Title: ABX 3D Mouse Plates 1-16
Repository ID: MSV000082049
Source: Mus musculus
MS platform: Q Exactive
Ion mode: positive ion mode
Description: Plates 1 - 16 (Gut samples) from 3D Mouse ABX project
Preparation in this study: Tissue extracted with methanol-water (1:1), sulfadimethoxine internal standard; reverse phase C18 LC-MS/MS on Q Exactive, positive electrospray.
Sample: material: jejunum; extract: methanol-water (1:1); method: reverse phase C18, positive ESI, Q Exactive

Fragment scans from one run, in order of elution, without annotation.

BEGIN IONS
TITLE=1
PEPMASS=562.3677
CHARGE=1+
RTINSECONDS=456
308.143 100
151.977 41
256.075 37
55.935 36
252.081 33
238.065 33
306.127 32
90.948 32
269.082 31
251.073 28
72.937 25
270.091 20
129.971 20
133.966 19
131.987 17
283.098 16
165.971 15
255.067 15
END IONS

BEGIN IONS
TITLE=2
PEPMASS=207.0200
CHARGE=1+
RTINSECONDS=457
115.964 100
133.975 44
184.001 11
165.991 6
156.991 6
116.972 6
84.960 4
END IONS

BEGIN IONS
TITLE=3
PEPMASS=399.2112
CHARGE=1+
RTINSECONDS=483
399.211 100
57.070 39
259.846 7
199.027 7
79.051 7
END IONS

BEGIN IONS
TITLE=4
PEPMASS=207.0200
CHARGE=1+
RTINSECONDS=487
115.964 100
133.975 43
184.002 12
116.972 6
165.991 6
156.991 6
END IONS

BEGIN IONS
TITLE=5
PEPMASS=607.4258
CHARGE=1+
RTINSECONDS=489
55.935 100
90.948 84
131.987 81
72.937 67
151.977 57
310.158 51
329.177 48
129.971 41
113.976 39
108.958 35
185.997 34
142.008 32
147.982 28
71.930 27
146.974 27
201.992 25
107.950 13
125.961 13
END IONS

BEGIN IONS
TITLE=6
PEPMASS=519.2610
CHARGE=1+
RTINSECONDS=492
519.262 100
104.107 19
184.073 9
90.977 6
89.060 5
505.962 5
END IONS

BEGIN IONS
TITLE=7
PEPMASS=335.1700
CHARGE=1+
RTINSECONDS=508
335.166 100
136.112 80
333.153 28
71.080 14
END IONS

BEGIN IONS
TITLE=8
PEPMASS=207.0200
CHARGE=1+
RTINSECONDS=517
115.964 100
133.975 42
184.002 12
156.991 7
116.972 7
165.991 6
END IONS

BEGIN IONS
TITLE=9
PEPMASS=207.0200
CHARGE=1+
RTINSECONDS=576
115.964 100
133.975 40
184.002 12
156.991 6
116.972 5
165.991 5
165.114 4
113.964 3
END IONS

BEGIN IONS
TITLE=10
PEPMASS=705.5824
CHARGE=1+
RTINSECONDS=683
705.583 100
588.470 8
75.066 6
117.411 6
93.470 6
82.264 6
57.758 6
92.819 5
END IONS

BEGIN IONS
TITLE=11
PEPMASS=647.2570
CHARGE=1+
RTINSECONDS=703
164.921 100
232.907 36
142.938 25
91.927 8
233.900 6
262.792 6
596.440 5
END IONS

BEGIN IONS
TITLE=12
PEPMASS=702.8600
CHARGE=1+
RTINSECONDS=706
226.952 100
158.964 58
90.977 55
362.927 12
294.938 4
430.913 3
END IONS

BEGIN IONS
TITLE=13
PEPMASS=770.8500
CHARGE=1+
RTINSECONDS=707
226.952 100
158.964 61
90.977 53
362.927 16
430.913 6
294.939 4
END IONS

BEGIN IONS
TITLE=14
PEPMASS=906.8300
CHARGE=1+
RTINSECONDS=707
226.952 100
158.964 50
90.977 42
362.927 15
430.914 11
END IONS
